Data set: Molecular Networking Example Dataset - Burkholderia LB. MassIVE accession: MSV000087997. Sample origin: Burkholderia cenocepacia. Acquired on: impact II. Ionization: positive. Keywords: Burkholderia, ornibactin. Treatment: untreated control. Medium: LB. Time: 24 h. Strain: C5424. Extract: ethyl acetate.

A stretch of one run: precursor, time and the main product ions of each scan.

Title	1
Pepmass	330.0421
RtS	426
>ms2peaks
156.045, 5
284.037, 100
312.032, 48
330.044, 55

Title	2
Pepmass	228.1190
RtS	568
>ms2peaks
140.038, 11
207.607, 52
216.612, 100

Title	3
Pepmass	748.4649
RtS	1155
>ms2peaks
119.085, 100
133.065, 5
463.292, 5
731.439, 20
